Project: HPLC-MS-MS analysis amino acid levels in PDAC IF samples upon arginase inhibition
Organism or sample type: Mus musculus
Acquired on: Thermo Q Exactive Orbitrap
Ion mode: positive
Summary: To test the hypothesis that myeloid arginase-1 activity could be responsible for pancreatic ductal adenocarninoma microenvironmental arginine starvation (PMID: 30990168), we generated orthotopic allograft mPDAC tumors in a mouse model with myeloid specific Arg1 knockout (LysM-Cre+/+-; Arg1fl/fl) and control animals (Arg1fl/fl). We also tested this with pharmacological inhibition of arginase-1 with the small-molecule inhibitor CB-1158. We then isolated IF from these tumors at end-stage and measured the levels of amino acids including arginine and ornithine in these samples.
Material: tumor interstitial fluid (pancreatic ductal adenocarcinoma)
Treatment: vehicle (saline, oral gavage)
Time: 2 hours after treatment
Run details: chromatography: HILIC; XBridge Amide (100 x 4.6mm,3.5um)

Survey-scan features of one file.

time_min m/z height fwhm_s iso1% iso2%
7.35 140.1250 4.4e5 6 - -
7.35 148.0965 3.1e5 11 - -
7.35 139.1370 2.8e5 17 - -
7.35 340.1016 2.5e5 10 - -
7.35 88.0756 2.2e5 147 - -
7.35 158.1647 1.9e5 21 - -
7.35 139.1081 1.8e5 14 - -
7.35 187.0572 1.4e5 9 - -
7.35 203.0315 1.4e5 8 - -
7.35 331.9879 1.4e5 14 76 -
7.35 375.0974 7.0e4 20 - -
7.35 93.0649 6.7e4 38 - -
7.35 172.1329 6.5e4 26 - -
7.35 84.0573 6.2e4 70 - -
7.35 362.0836 5.5e4 6 - -
7.35 188.1755 5.3e4 11 - -
7.35 198.2087 5.0e4 11 - -
7.35 111.0551 3.8e4 13 - -
7.37 139.1135 9.6e5 10 - -
7.37 139.1245 9.2e5 23 - -
7.37 139.1232 8.4e5 17 - -
7.37 307.1215 4.2e5 17 - -
7.37 473.2638 2.8e5 13 - -
7.37 246.1332 2.8e5 10 - -
7.37 139.1790 2.6e5 18 - -
7.37 192.0686 1.8e5 8 - -
7.37 139.0597 1.6e5 10 - -
7.37 132.0471 1.3e5 17 - -
7.37 419.1569 1.1e5 16 - -
7.37 256.0941 1.0e5 7 - -
7.37 237.0864 8.8e4 10 - -
7.37 274.1644 7.6e4 10 - -
7.37 238.0930 6.9e4 7 - -
7.37 262.1356 6.6e4 16 - -
7.37 157.0969 6.3e4 40 - -
7.37 441.1384 6.1e4 11 - -
7.37 378.0574 5.8e4 8 - -
7.37 109.0759 5.2e4 100 - -
7.40 139.1261 3.8e5 18 - -
7.40 91.1067 2.4e5 20 - -
7.40 137.1122 2.4e5 20 - -
7.40 139.0987 2.2e5 17 - -
7.40 82.9448 1.4e5 21 - -
7.40 212.2761 1.0e5 19 - -
7.40 132.0613 7.2e4 13 - -
7.40 172.1523 5.3e4 34 - -
7.40 200.0419 3.6e4 7 - -
7.42 139.1144 7.5e5 9 - -
7.42 138.1217 7.1e5 11 - -
7.42 260.0527 4.1e5 10 - -
7.42 276.1800 2.7e5 10 - -
7.42 221.0917 2.4e5 10 - -
7.42 278.1131 1.7e5 10 - -
7.42 91.1131 1.5e5 34 - -
7.42 300.0951 1.4e5 8 - -
7.42 368.1808 1.1e5 16 - -
7.42 297.1073 9.7e4 8 - -
7.42 74.0866 9.0e4 11 - -
7.42 257.0150 7.4e4 6 - -
7.42 159.1489 7.0e4 11 - -
7.42 75.0566 6.8e4 10 - -
7.42 135.0875 6.5e4 30 - -
7.42 69.0698 6.2e4 8 - -
7.42 363.0485 5.1e4 11 - -
7.42 325.0180 5.1e4 14 - -
7.44 183.0826 8.1e5 9 - -
7.44 192.0393 7.0e5 10 - -
7.44 176.0655 5.2e5 10 - -
7.44 215.0304 3.6e5 9 - -
7.44 208.0134 2.6e5 9 - -
7.44 198.9739 2.4e5 10 - -
7.44 112.1119 2.1e5 20 - -
7.44 155.0102 2.0e5 9 - -
7.44 192.1016 1.4e5 9 - -
7.44 316.0690 9.8e4 7 - -
7.44 215.1385 8.4e4 27 - -
7.44 147.1618 8.4e4 14 - -
7.44 201.0547 6.9e4 6 - -
7.44 90.9765 6.2e4 20 - -
7.44 308.1248 6.1e4 13 - -
7.44 247.2399 5.2e4 10 - -
7.44 185.0588 4.1e4 11 - -
7.47 214.9478 4.2e5 9 - -
7.47 138.1052 1.9e5 14 - -
7.47 230.9216 1.8e5 7 - -
7.47 204.0864 1.6e5 14 - -
7.47 210.2665 1.4e5 16 - -
7.47 223.0578 1.4e5 28 - -
7.47 158.0121 1.4e5 28 - -
7.47 122.9244 1.3e5 11 - -
7.47 223.2726 1.1e5 16 - -
7.47 222.0966 1.0e5 13 - -
7.47 106.9504 9.7e4 16 - -
7.47 154.2152 9.6e4 21 - -
7.47 204.2199 8.8e4 25 - -
7.47 121.0396 7.1e4 9 - -
7.47 80.0494 6.0e4 23 - -
7.47 165.1346 5.6e4 14 - -
7.47 186.0756 3.8e4 7 - -
7.49 215.2226 6.0e5 17 11 -
7.49 156.0638 3.1e5 11 - -
7.49 116.1064 1.3e5 60 - -
7.49 168.9486 9.8e4 17 - -
7.49 392.1495 9.6e4 9 - -
7.49 96.0442 8.8e4 44 - -
7.49 123.9404 7.7e4 14 - -
7.49 147.1126 6.4e4 17 - -
7.49 131.0893 4.8e4 11 - -
7.52 158.1172 6.7e5 9 12 -
7.52 81.9877 2.5e5 44 - -
7.52 216.1703 2.2e5 8 - -
7.52 146.9801 1.7e5 69 - -
7.52 183.1580 1.6e5 11 - -
7.52 270.0079 1.2e5 11 - -
7.52 171.1125 1.2e5 17 - -
7.54 209.9958 9.4e5 10 - -
7.54 194.0219 8.1e5 10 - -
7.54 199.0387 7.1e5 28 - -
7.54 155.0747 5.6e5 11 - -
7.54 225.9696 3.9e5 11 - -
7.54 146.0185 2.6e5 23 - -
7.54 260.0438 2.5e5 27 - -
7.54 157.0783 2.5e5 10 - -
7.54 254.0396 2.4e5 10 - -
7.54 219.0971 1.9e5 10 - -
7.54 200.9963 1.9e5 20 - -
7.54 185.0210 1.9e5 28 - -
7.54 284.0983 1.8e5 10 - -
7.54 107.0652 1.7e5 10 - -
7.54 157.0642 1.7e5 8 - -
7.54 317.0478 1.7e5 11 - -
7.54 118.0522 1.6e5 8 - -
7.54 191.1499 1.5e5 7 - -
7.54 190.1545 1.4e5 14 - -
7.54 273.9681 1.2e5 8 - -
7.54 298.0122 1.2e5 10 - -
7.54 398.1627 1.2e5 8 - -
7.54 373.9980 1.0e5 7 - -
7.54 365.0510 1.0e5 6 - -
7.54 224.1125 9.5e4 13 - -
7.54 98.9748 9.5e4 20 - -
7.54 182.0253 8.8e4 23 - -
7.54 314.0604 8.2e4 7 - -
7.54 233.9814 8.2e4 7 - -
7.54 158.9958 8.1e4 18 - -
7.54 224.0874 7.4e4 30 - -
7.54 343.0691 6.6e4 6 - -
7.54 62.9819 4.9e4 14 - -
7.56 162.0758 6.9e5 10 - -
7.56 157.0712 6.7e5 11 - -
7.56 231.9834 6.2e5 10 - -
7.56 255.1839 6.1e5 7 - -
7.56 263.2437 5.5e5 7 - -
7.56 140.0442 3.6e5 8 - -
7.56 196.9519 3.0e5 23 - -
7.56 151.0577 2.8e5 8 - -
7.56 199.9987 2.6e5 31 - -
7.56 328.3515 1.8e5 6 - -
7.56 247.1757 1.6e5 6 - -
7.56 285.9818 1.5e5 8 - -
7.56 151.0555 1.4e5 11 - -
7.56 276.0220 1.4e5 10 - -
7.56 160.9010 1.4e5 19 - -
7.56 311.0339 1.4e5 7 - -
7.56 118.6860 1.4e5 8 - -
7.56 289.0522 1.3e5 7 - -
7.56 248.0259 1.3e5 11 - -
7.56 238.0621 1.2e5 8 - -
7.56 300.1201 1.2e5 10 - -
7.56 218.0079 9.4e4 8 - -
7.56 258.1697 9.1e4 10 - -
7.56 124.0239 8.6e4 21 - -
7.56 297.9901 8.3e4 19 - -
7.56 239.9765 7.4e4 21 - -
7.56 267.9540 7.4e4 7 - -
7.56 165.0132 6.1e4 11 - -
7.56 282.0386 6.0e4 7 - -
7.56 227.0691 5.5e4 17 - -
7.56 313.9865 5.1e4 10 - -
7.56 88.1119 4.4e4 24 - -
7.59 202.1546 6.7e5 10 11 -
7.59 177.1366 5.0e5 10 - -
7.59 94.9295 2.1e5 20 - -
7.59 291.9957 1.6e5 10 - -
7.59 294.9287 1.6e5 21 - -
7.59 362.3116 1.6e5 6 - -
7.59 157.0390 1.6e5 8 - -
7.59 139.0176 1.4e5 21 - -
7.59 191.1750 1.4e5 7 - -
7.59 295.0661 1.3e5 11 - -
7.59 234.9166 1.2e5 17 - -
7.59 136.9609 1.1e5 7 - -
7.59 60.0567 9.6e4 7 - -
7.59 63.0171 9.2e4 10 - -
7.59 289.9420 8.2e4 10 - -
7.59 206.0271 8.0e4 21 - -
7.59 245.1144 7.9e4 11 - -
7.59 80.9930 7.6e4 40 - -
7.59 333.0216 6.1e4 7 - -
7.59 308.0464 6.0e4 7 - -
